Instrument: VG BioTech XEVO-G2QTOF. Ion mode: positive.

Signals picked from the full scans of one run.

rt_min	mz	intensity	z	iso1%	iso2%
0.81	1046.485	1.1e3	-	-	-
0.82	460.769	9.0e3	1	5	8
0.82	878.592	2.3e3	-	-	-
0.82	1048.498	2.2e3	1	49	31
0.82	1006.519	1.2e3	1	66	36
0.82	206.886	4.4e4	1	3	24
0.82	1089.478	1.3e3	1	90	73
0.82	1130.460	1.2e3	1	100	-
0.82	290.848	5.3e4	1	4	31
0.82	122.924	2.9e4	-	-	-
0.82	458.771	1.9e4	1	5	-
0.82	1046.502	1.7e3	1	92	-
0.82	462.769	1.6e3	-	-	-
0.82	1300.383	1.5e3	-	-	-
0.82	1384.353	1.4e3	1	59	59
0.82	376.808	1.2e3	-	-	-
0.82	542.733	2.1e4	1	7	54
0.82	124.923	4.5e3	-	-	-
0.82	374.809	3.4e3	-	-	-
0.82	710.656	3.1e3	1	10	65
0.82	962.540	2.9e3	1	57	102
0.82	878.579	2.8e3	1	29	82
0.82	1048.507	2.1e3	-	-	-
0.82	294.845	2.0e3	-	-	-
0.82	1005.524	1.5e3	-	-	-
0.83	626.695	3.8e3	-	-	-
0.83	794.618	2.6e3	1	13	90
0.83	546.730	2.6e3	-	-	-
0.83	628.693	2.5e3	-	-	-
0.83	1132.462	2.3e3	1	39	34
0.83	1216.426	2.0e3	-	-	-
0.83	966.542	1.2e3	-	-	-
0.84	603.770	1.2e3	-	-	-
0.84	601.770	2.4e3	-	-	-
0.84	349.884	2.5e3	-	-	-
0.84	517.807	1.6e3	-	-	-
0.84	265.924	1.6e3	-	-	-
0.84	151.951	1.2e3	-	-	-
0.84	319.874	1.2e3	-	-	-
0.84	333.888	1.1e3	-	-	-
0.84	390.912	2.0e3	-	-	-
0.84	211.085	1.6e3	1	9	-
0.84	331.875	1.4e3	-	-	-
0.84	306.951	1.3e3	-	-	-
0.84	183.960	1.2e3	-	-	-
0.84	181.962	7.3e3	-	-	-
0.84	214.048	1.4e3	-	-	-
0.85	165.967	1.5e3	-	-	-
0.85	222.989	8.0e3	1	6	16
0.85	208.973	2.2e3	-	-	-
0.85	247.913	2.2e3	-	-	-
0.85	104.107	1.2e4	-	-	-
0.85	219.027	1.0e4	1	6	9
0.85	296.067	4.2e3	-	-	-
0.85	209.957	1.8e3	-	-	-
0.85	261.928	1.5e3	-	-	-
0.85	185.032	5.4e3	1	6	-
0.85	176.092	4.1e3	1	9	-
0.85	167.022	1.1e3	-	-	-
0.86	160.097	1.4e4	1	9	-
0.86	173.128	5.3e3	1	11	-
0.86	142.086	4.7e3	1	9	-
0.86	106.050	1.8e3	-	-	-
0.86	175.119	1.7e3	-	-	-
0.86	147.076	1.2e4	1	4	-
0.86	381.080	9.4e3	1	12	12
0.86	134.045	4.0e3	1	9	-
0.86	304.150	2.9e3	1	14	-
0.86	223.972	1.9e3	-	-	-
0.86	382.081	1.2e3	-	-	-
0.86	130.050	3.3e4	1	6	1
0.86	84.044	3.2e3	-	-	-
0.86	184.073	1.8e3	-	-	-
0.86	212.846	1.5e3	-	-	-
0.86	286.142	1.2e3	1	11	-
0.86	120.066	1.9e3	-	-	-
0.86	373.031	1.3e3	-	-	-
0.87	335.075	1.3e3	-	-	-
0.87	102.055	3.0e3	1	8	-
0.87	186.016	1.4e3	-	-	-
0.87	174.895	1.4e3	-	-	-
0.87	298.992	1.2e3	-	-	-
0.88	148.060	2.6e4	1	8	1
0.88	258.111	8.6e3	1	14	-
0.89	249.038	3.8e3	-	-	-
0.89	118.086	3.5e3	-	-	-
0.91	247.058	2.1e3	-	-	-
0.91	138.055	1.0e4	-	-	-
0.91	455.117	3.3e3	1	15	-
0.92	98.984	3.3e3	-	-	-
0.93	116.071	6.2e3	1	9	3
0.93	490.178	2.9e3	1	17	5
0.93	381.080	4.3e4	-	-	-
0.93	383.081	4.7e3	1	16	-
0.93	263.017	2.2e3	-	-	-
0.94	382.084	6.0e3	-	-	-
0.94	109.028	1.7e3	-	-	-
0.94	139.039	1.5e3	1	12	-
0.94	476.162	1.1e3	-	-	-
0.94	543.134	4.4e3	-	-	-
0.94	129.055	2.0e3	-	-	-
0.94	157.050	1.9e3	-	-	-
0.94	261.038	6.5e3	-	-	-
0.94	97.029	2.4e3	1	9	-
0.94	343.125	2.2e3	1	31	-
0.94	111.044	1.6e3	1	7	-
0.94	69.034	1.5e3	-	-	-
0.94	147.066	1.4e3	-	-	-
0.94	204.087	1.3e3	1	22	-
0.94	127.039	9.5e3	1	7	-
0.95	145.050	5.1e3	-	-	-
0.95	193.071	4.1e3	-	-	-
0.95	837.133	2.5e3	-	-	-
0.95	246.061	2.1e3	-	-	-
0.95	289.093	1.3e3	-	-	-
0.95	712.202	1.2e3	2	65	-
0.95	99.044	1.1e3	-	-	-
0.95	132.138	8.2e3	1	8	-
0.95	325.114	5.8e3	1	14	4
0.95	85.029	3.4e3	1	9	-
0.95	441.102	2.2e3	-	-	-
0.95	225.016	1.8e3	-	-	-
0.95	783.221	1.4e3	1	31	-
0.95	142.123	2.1e4	-	-	-
0.95	541.143	2.6e3	1	19	-
0.95	163.060	2.1e3	-	-	-
0.95	95.013	1.3e3	-	-	-
0.95	279.049	2.9e3	-	-	-
0.95	130.123	3.2e3	1	16	-
0.95	141.018	2.2e3	-	-	-
0.95	128.107	1.8e3	-	-	-
0.95	115.039	1.2e3	-	-	-
0.96	143.126	2.0e3	-	-	-
0.96	370.084	1.4e3	2	30	-
0.96	186.112	1.2e3	-	-	-
0.96	836.130	1.2e3	-	-	-
0.96	177.039	2.8e3	-	-	-
0.96	576.100	1.4e3	1	36	-
0.96	174.076	3.0e3	-	-	-
0.96	783.211	1.2e3	-	-	-
0.96	738.154	1.7e3	-	-	-
0.96	172.097	1.4e3	1	15	-
0.96	198.149	2.4e3	1	11	-
0.96	495.014	2.0e3	-	-	-
0.97	396.036	2.4e3	1	38	7
0.97	275.994	2.0e3	-	-	-
0.97	144.102	1.2e3	-	-	-
0.97	495.020	1.9e3	-	-	-
0.98	460.203	2.1e3	1	18	-
0.98	308.092	3.4e4	1	15	7
0.98	233.059	1.6e3	-	-	-
0.98	162.022	1.1e3	-	-	-
0.99	179.049	4.4e3	-	-	-
0.99	277.973	3.1e3	-	-	-
0.99	118.086	4.5e3	1	8	-
1.02	263.015	1.1e3	-	-	-
1.08	160.059	1.3e3	-	-	-
1.09	160.060	1.1e3	-	-	-
1.11	277.972	5.6e3	-	-	-
1.11	322.969	1.7e3	-	-	-
1.12	321.962	1.9e3	-	-	-
1.12	277.936	1.1e3	-	-	-
1.12	205.951	2.0e3	-	-	-
1.12	286.917	1.4e3	-	-	-
1.20	118.086	1.6e3	-	-	-
1.29	132.138	4.6e3	1	10	-
1.30	128.107	1.5e3	-	-	-
1.34	142.122	1.5e3	-	-	-
1.39	233.059	1.5e3	-	-	-
1.40	310.089	2.0e3	-	-	-
1.40	179.048	4.5e3	1	8	-
1.40	308.091	3.0e4	1	14	-
1.40	162.021	1.5e3	1	8	-
1.46	393.983	1.2e3	-	-	-
1.50	201.956	1.2e3	-	-	-
1.52	437.973	1.4e3	-	-	-
1.52	129.018	5.3e3	-	-	-
1.52	139.002	3.5e3	-	-	-
1.52	157.013	1.7e3	-	-	-
1.53	147.029	1.1e3	-	-	-
1.53	111.007	1.4e3	1	12	-
1.54	393.984	2.0e3	-	-	-
1.61	130.049	1.2e3	-	-	-
1.70	141.958	1.2e3	-	-	-
1.75	308.090	1.1e3	-	-	-
1.77	198.149	1.3e3	-	-	-
1.78	182.081	6.2e3	1	11	-
1.78	165.054	3.5e3	-	-	-
1.78	166.072	1.6e3	-	-	-
1.78	101.023	1.3e3	-	-	-
1.78	136.075	1.9e3	1	11	-
1.82	133.105	1.2e3	1	9	-
1.82	121.064	2.2e3	1	15	-
1.83	86.096	3.4e3	-	-	-
1.88	132.101	1.3e4	-	-	-
1.92	200.164	5.6e3	-	-	-
1.93	202.179	4.8e3	-	-	-
1.93	142.122	1.1e3	-	-	-
1.97	325.138	2.2e3	-	-	-
2.00	180.087	4.0e3	-	-	-
2.02	221.092	1.3e3	-	-	-
2.03	203.081	1.5e3	1	17	-
2.06	151.075	4.1e3	-	-	-
2.06	168.101	1.6e3	-	-	-
2.06	476.121	1.1e3	-	-	-
2.15	181.063	1.9e3	-	-	-
2.16	164.042	1.6e3	-	-	-
2.17	163.038	1.5e4	-	-	-
2.17	371.097	1.1e3	-	-	-
2.17	355.102	5.3e3	-	-	-
2.18	353.086	1.6e3	-	-	-
2.18	411.068	1.3e3	-	-	-
2.19	193.070	1.4e3	-	-	-
2.22	251.139	3.0e3	1	18	-
2.23	123.043	1.7e3	-	-	-
2.28	131.049	1.6e3	1	13	-
2.28	166.086	4.1e4	-	-	-
2.28	149.059	1.4e3	1	13	-
2.29	167.089	4.8e3	1	11	-
2.29	120.080	2.4e4	1	10	-
2.30	158.070	1.1e3	2	27	-
2.30	135.067	1.5e3	-	-	-
2.35	130.966	1.2e3	-	-	-
2.42	220.118	9.1e3	1	11	2
2.43	251.139	5.4e3	-	-	-
2.45	373.113	1.1e3	-	-	-
2.48	355.103	1.3e3	1	17	-
2.55	206.045	7.2e3	1	13	-
2.55	153.053	1.1e3	-	-	-
2.56	158.961	2.7e3	-	-	-
2.65	708.179	1.1e3	-	-	-
2.65	499.120	1.3e3	-	-	-
2.66	355.102	6.9e3	-	-	-
2.67	710.202	6.6e3	1	29	-
2.67	515.119	1.1e4	1	28	-
2.67	341.066	3.1e3	-	-	-
2.67	499.124	1.7e3	1	23	-
2.67	517.134	4.2e3	-	-	-
2.67	803.138	1.5e3	1	50	26
2.67	356.107	1.2e3	-	-	-
2.67	242.139	7.8e3	1	14	-
2.67	142.086	3.1e3	-	-	-
2.67	708.186	2.0e3	-	-	-
2.68	323.055	1.3e3	-	-	-
2.69	705.168	7.9e3	-	-	-
2.69	265.155	1.4e4	1	17	-
2.69	163.039	5.5e3	-	-	-
2.69	706.171	2.8e3	-	-	-
2.69	177.055	1.3e3	-	-	-
2.70	516.132	1.5e3	-	-	-
2.72	448.194	2.1e3	-	-	-
2.75	307.168	1.4e3	-	-	-
2.76	808.116	1.4e3	-	-	-
2.76	803.140	1.1e3	-	-	-
2.76	803.132	1.4e3	-	-	-
2.77	692.193	1.1e3	-	-	-
2.80	205.097	8.5e3	1	13	-
2.80	188.071	1.6e4	1	14	2
2.81	565.240	1.2e3	-	-	-
2.82	181.086	2.1e3	-	-	-
2.84	179.033	2.8e3	1	12	-
2.85	341.085	1.7e3	-	-	-
2.85	1417.369	1.5e3	-	-	-
2.86	710.200	9.7e3	-	-	-
2.86	1417.383	2.3e3	-	-	-
2.86	1415.377	1.2e3	-	-	-
2.87	709.197	2.7e4	-	-	-
2.87	516.122	2.1e3	-	-	-
2.87	1415.363	1.5e3	-	-	-
2.87	708.185	4.3e3	-	-	-
2.87	711.203	2.8e3	-	-	-
2.88	515.118	7.9e3	-	-	-
2.88	691.187	8.0e3	-	-	-
2.88	266.157	1.3e3	-	-	-
2.88	705.165	4.6e3	-	-	-
2.89	1418.390	1.4e3	-	-	-
2.89	224.127	1.1e3	1	22	-
2.89	242.138	9.5e3	1	15	-
2.89	265.154	7.2e3	-	-	-
2.89	487.123	2.5e3	-	-	-
2.89	142.086	2.1e3	1	10	-
2.89	447.113	2.0e3	-	-	-
2.89	707.181	1.1e4	-	-	-
2.89	1415.369	1.7e3	1	55	-
2.90	243.140	1.4e3	-	-	-
2.90	295.060	3.4e3	1	21	6
2.90	692.191	2.7e3	-	-	-
2.90	1418.371	1.2e3	-	-	-
2.91	706.170	1.8e3	-	-	-
2.93	628.159	8.1e3	1	27	3
2.94	773.212	2.7e3	-	-	-
2.94	627.155	2.7e4	-	-	-
2.94	465.102	5.5e3	1	24	12
2.95	692.189	1.2e3	-	-	-
2.96	181.049	1.3e3	-	-	-
2.97	337.091	1.1e3	1	28	-
2.97	353.086	2.5e3	-	-	-
2.99	613.173	1.2e3	-	-	-
3.00	595.163	1.5e3	-	-	-
3.01	517.131	1.3e3	-	-	-
3.03	235.074	4.9e3	-	-	-
3.03	130.158	1.2e3	1	11	-
3.04	347.127	1.1e3	-	-	-
3.05	1116.210	1.4e3	-	-	-
3.06	190.049	2.3e3	-	-	-
3.06	400.160	3.3e3	-	-	-
3.06	145.064	1.3e3	-	-	-
3.07	357.108	5.2e3	-	-	-
3.07	913.701	1.1e3	1	26	-
3.07	913.202	1.1e3	-	-	-
3.07	175.147	1.9e3	1	13	-
3.07	763.115	1.7e3	-	-	-
3.07	355.102	1.4e5	1	19	-
3.07	181.049	3.2e3	1	9	-
3.08	145.028	3.1e3	1	12	-
3.08	1117.212	1.7e3	-	-	-
3.08	1116.193	1.4e3	-	-	-
3.08	736.157	2.5e3	-	-	-
3.08	163.038	3.5e5	1	10	1
3.08	337.091	3.7e3	1	18	-
3.08	707.182	3.4e3	1	40	-
3.08	560.612	2.3e3	-	-	-
3.08	163.268	1.8e3	-	-	-
3.08	499.123	1.4e3	-	-	-
3.08	515.118	2.4e3	-	-	-
3.08	1117.195	1.4e3	-	-	-
3.08	559.110	2.1e4	2	58	-
3.08	558.111	1.8e3	-	-	-
3.09	560.112	6.1e3	-	-	-
3.09	736.658	1.8e3	-	-	-
3.09	1116.205	1.3e3	-	-	-
3.10	558.612	1.3e3	-	-	-
3.11	393.057	4.6e3	-	-	-
3.11	353.086	4.9e3	-	-	-
3.12	171.101	1.2e3	-	-	-
3.15	147.044	3.4e3	-	-	-
3.15	611.162	2.0e3	1	29	-
3.15	354.092	1.3e3	-	-	-
3.16	165.054	3.0e3	-	-	-
3.16	217.155	1.1e3	-	-	-
3.19	709.197	2.8e3	-	-	-
3.20	219.101	1.6e3	1	19	-
3.21	641.172	1.2e3	-	-	-
3.24	225.148	2.2e3	1	17	-
3.24	207.138	4.7e3	1	17	-
3.24	158.961	1.8e3	-	-	-
3.25	217.155	2.5e3	1	14	-
3.26	420.186	1.4e3	-	-	-
3.30	423.180	1.2e3	-	-	-
3.30	293.116	2.6e3	-	-	-
3.31	595.167	2.7e3	1	27	9
3.33	225.075	1.4e3	-	-	-
3.34	207.065	4.2e3	1	14	-
3.34	195.065	3.1e3	1	15	-
3.35	177.054	5.7e3	1	14	-
3.36	175.147	1.2e3	-	-	-
3.37	193.068	1.4e3	-	-	-
3.38	212.165	1.1e3	-	-	-
3.38	449.040	1.7e3	1	35	-
3.39	763.116	1.2e3	1	22	-
3.39	400.160	1.6e3	-	-	-
3.39	209.153	4.8e3	-	-	-
3.39	559.110	3.1e3	1	45	-
3.39	1116.208	1.3e3	-	-	-
3.39	193.071	4.1e3	-	-	-
3.40	163.039	1.2e5	1	11	-
3.40	355.102	1.7e4	1	19	-
3.40	354.092	2.9e3	-	-	-
3.40	761.108	1.5e3	-	-	-
3.40	139.038	1.1e3	-	-	-
3.40	1115.195	1.1e3	-	-	-
3.40	393.057	3.4e3	-	-	-
3.40	391.042	3.0e3	-	-	-
3.40	370.113	2.7e3	-	-	-
3.40	559.612	1.7e3	-	-	-
3.40	1116.194	1.3e3	-	-	-
3.40	353.086	1.0e4	-	-	-
3.40	398.144	2.3e3	-	-	-
3.40	707.181	1.8e3	1	40	-
3.40	165.044	1.6e3	-	-	-
3.40	175.059	1.4e3	-	-	-
3.40	200.128	1.2e3	1	22	-
3.41	179.033	1.4e4	1	11	-
3.41	181.049	3.9e3	1	11	-
3.41	760.095	1.6e3	-	-	-
3.41	145.028	1.1e3	-	-	-
3.41	157.049	1.3e3	-	-	-
3.41	762.106	1.7e3	-	-	-
3.44	341.137	1.4e3	1	24	-
3.46	240.159	4.9e4	1	16	-
3.46	611.162	2.6e3	-	-	-
3.47	161.132	1.8e3	1	15	-
3.47	207.138	2.7e4	1	16	-
3.47	189.127	4.1e3	-	-	-
3.47	387.201	3.1e3	-	-	-
3.47	225.149	2.7e3	-	-	-
3.47	149.096	2.5e3	1	15	-
3.48	163.112	2.1e3	-	-	-
3.48	425.156	1.6e3	-	-	-
3.48	135.117	1.4e3	-	-	-
